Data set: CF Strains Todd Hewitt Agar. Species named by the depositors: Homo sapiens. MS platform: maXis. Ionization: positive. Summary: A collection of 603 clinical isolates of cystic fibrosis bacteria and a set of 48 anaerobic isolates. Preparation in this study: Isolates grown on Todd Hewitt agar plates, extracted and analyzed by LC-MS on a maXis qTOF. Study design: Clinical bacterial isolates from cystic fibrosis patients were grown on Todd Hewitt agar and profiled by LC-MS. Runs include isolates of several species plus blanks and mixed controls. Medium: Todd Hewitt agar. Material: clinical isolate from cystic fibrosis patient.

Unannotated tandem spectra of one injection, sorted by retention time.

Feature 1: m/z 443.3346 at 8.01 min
strong (>30%): 443.335
medium (5-30%): 116.947 255.135 244.926 325.146 129.108 140.072 224.891 441.312 399.230

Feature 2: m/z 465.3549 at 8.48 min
strong (>30%): 465.356
medium (5-30%): 368.351 84.080 260.166 135.004 353.229 222.869 355.238 311.300 372.897

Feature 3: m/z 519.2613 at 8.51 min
strong (>30%): 519.261
medium (5-30%): 374.742 252.156 257.079 516.217 470.351 479.701 516.402 186.072 481.363

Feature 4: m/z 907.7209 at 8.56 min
strong (>30%): 465.356 466.358
medium (5-30%): 573.203 592.969 421.163 562.195 224.111 533.691 642.314 893.333

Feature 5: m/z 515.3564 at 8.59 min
strong (>30%): 515.354
medium (5-30%): 160.089 324.802 387.149 444.360 321.240 184.886 459.340 226.184 329.036

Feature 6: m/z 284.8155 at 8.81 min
strong (>30%): 186.056 175.061 178.076 231.129 186.145 147.069 201.085 146.056 159.067 176.071

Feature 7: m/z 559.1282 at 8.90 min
strong (>30%): 559.131
medium (5-30%): 345.781 358.078 382.874 257.969 373.116 149.017 285.014 390.906 420.291

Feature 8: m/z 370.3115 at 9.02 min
strong (>30%): 370.312
medium (5-30%): 172.076 368.423 324.320 98.075 368.293 160.082 223.998 350.329 215.118

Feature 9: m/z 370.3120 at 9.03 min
strong (>30%): 370.309
medium (5-30%): 368.446 159.068 172.075 324.328 109.106 173.077 368.436 159.091 235.081

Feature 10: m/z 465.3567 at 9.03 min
strong (>30%): 465.357
medium (5-30%): 463.342 325.298 234.923 219.202 251.125 159.093 135.004 143.929 184.898

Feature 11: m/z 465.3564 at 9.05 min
strong (>30%): 465.355
medium (5-30%): 353.231 256.276 184.908 209.153 401.304
weak (<5%): 349.759 463.351 408.022 198.069

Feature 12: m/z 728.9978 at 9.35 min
strong (>30%): 685.437 686.443 591.525
medium (5-30%): 687.430 117.089 728.994 200.065 261.166 133.066 475.226

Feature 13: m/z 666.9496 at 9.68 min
strong (>30%): 608.392 203.128 87.046 200.119 664.461 664.926 233.170 607.391 552.332 551.327

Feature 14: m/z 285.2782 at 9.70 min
strong (>30%): 175.062 186.055 146.060
medium (5-30%): 187.057 147.069 188.069 189.078 176.069 200.074 202.087

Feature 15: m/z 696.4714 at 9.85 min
strong (>30%): 229.139 203.127 200.122 87.044 261.169 230.195 399.228 258.163 552.506 696.471

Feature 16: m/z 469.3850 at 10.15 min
strong (>30%): 469.384
medium (5-30%): 184.888 423.254 95.081 142.940 310.808 431.325 176.064 274.180 216.924

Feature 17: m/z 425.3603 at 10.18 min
strong (>30%): 425.358
medium (5-30%): 184.889 96.922 125.096 296.212 390.029 140.074 273.930 387.231 423.295

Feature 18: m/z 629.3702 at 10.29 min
strong (>30%): 629.371
medium (5-30%): 157.025 369.793 320.691 239.019 224.063 87.046 302.025 492.405 242.855

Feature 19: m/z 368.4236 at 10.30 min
strong (>30%): 368.428
medium (5-30%): 285.304 184.887 326.329 349.316 181.169 183.181 206.153 207.053 324.330

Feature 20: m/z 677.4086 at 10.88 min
strong (>30%): 677.407 158.962 184.892
medium (5-30%): 201.802 396.986 331.135 359.300 256.916 269.999 242.286

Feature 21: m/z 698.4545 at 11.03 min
strong (>30%): 226.949 679.463 680.452 698.456 661.453 565.561
medium (5-30%): 559.523 322.214 244.171 320.963

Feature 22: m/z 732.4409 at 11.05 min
strong (>30%): 732.446
medium (5-30%): 261.083 264.938 527.283 226.956 400.968 676.386 528.852 459.275 270.981

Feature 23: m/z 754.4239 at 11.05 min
strong (>30%): 754.426
medium (5-30%): 448.163 226.955 276.947 218.923 90.973 287.189 596.224 352.899 87.044

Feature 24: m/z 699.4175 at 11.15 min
strong (>30%): 699.421
medium (5-30%): 362.925 226.952 326.877 600.508 158.970 190.900 222.979 90.977 297.072

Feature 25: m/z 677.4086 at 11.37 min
strong (>30%): 677.410
medium (5-30%): 158.964 639.116 164.009 90.979 482.837 282.277 335.210 135.002 226.949

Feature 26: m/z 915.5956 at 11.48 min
strong (>30%): 915.598
medium (5-30%): 299.254 301.268 911.581 117.093 276.940 285.004 216.919 546.812 420.872

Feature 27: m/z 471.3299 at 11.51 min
strong (>30%): 471.335
medium (5-30%): 200.958 257.104 298.028 177.072 458.787 339.148 287.171 469.309 163.000

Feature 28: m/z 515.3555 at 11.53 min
strong (>30%): 515.353
medium (5-30%): 283.270 80.947 184.883 136.087 341.194 286.992 469.311 473.330 175.036

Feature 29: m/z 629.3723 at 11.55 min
strong (>30%): 629.370
medium (5-30%): 597.401 192.899 481.813 296.190 122.982 348.955 626.546 389.973 585.526

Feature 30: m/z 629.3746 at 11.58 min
strong (>30%): 629.375
medium (5-30%): 226.952 89.064 87.046 384.168 503.350 496.336 416.997 209.079 275.093

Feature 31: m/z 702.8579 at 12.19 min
strong (>30%): 226.949
medium (5-30%): 362.919 296.984 95.081 280.192 676.454 216.927 563.490 270.949 175.038

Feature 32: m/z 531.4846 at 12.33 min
strong (>30%): 531.484 158.964 226.949
medium (5-30%): 122.991 90.976 287.164 162.053 461.357 192.035 227.957

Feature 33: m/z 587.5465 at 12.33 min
strong (>30%): 587.548
medium (5-30%): 216.918 585.528 90.975 158.964 563.388 333.206 109.109 552.363 135.001

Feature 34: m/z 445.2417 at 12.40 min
strong (>30%): 445.240
medium (5-30%): 176.065 341.198 443.328 399.235 106.963 93.051 179.094 60.034 107.965

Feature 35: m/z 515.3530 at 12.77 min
strong (>30%): 515.355
medium (5-30%): 176.067 177.050 175.036 160.039 175.956 115.130 411.280 163.051 248.972

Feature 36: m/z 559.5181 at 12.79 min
strong (>30%): 559.519 226.951
medium (5-30%): 158.969 216.921 515.312 90.975 274.177 557.445 184.908 302.265

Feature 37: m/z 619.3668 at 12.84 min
strong (>30%): 619.367 90.979
medium (5-30%): 616.589 261.030 616.665 227.118 354.972 571.415 429.906 537.391

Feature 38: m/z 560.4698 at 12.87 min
strong (>30%): 515.320 118.089 557.447 216.929 536.865 440.176 473.486 469.299 274.179 162.994

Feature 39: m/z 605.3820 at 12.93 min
strong (>30%): 537.396 603.403
medium (5-30%): 538.390 539.390 605.379 331.774 475.013 603.346 590.584 540.391

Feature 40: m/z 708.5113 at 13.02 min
strong (>30%): 551.331 663.456 607.390 495.264 552.334 664.463 608.391
medium (5-30%): 705.443 226.954 200.955

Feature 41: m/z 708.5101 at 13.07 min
strong (>30%): 551.327 607.388 663.453 664.455 495.265 608.395 552.333
medium (5-30%): 496.265 665.463 439.201

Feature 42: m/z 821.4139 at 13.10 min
strong (>30%): 685.435 686.444
medium (5-30%): 226.954 687.437 155.120 287.182 626.077 687.476 158.992 686.678

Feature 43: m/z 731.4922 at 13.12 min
strong (>30%): 686.439 687.444
medium (5-30%): 688.446 685.437 226.952 689.452
weak (<5%): 704.446 288.946 250.259 89.059

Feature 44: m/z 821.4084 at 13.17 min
strong (>30%): 685.433 686.440
medium (5-30%): 226.953 685.504 156.141 702.855 216.921 687.443 158.096 385.035

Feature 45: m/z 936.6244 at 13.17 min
strong (>30%): 274.180
medium (5-30%): 275.182 276.162 294.937 685.440 226.948 498.896 734.485 362.926 216.925

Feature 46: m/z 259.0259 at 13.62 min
strong (>30%): 131.001 140.916
medium (5-30%): 112.991 188.071 149.011 175.063 176.069 167.022 216.052 240.966
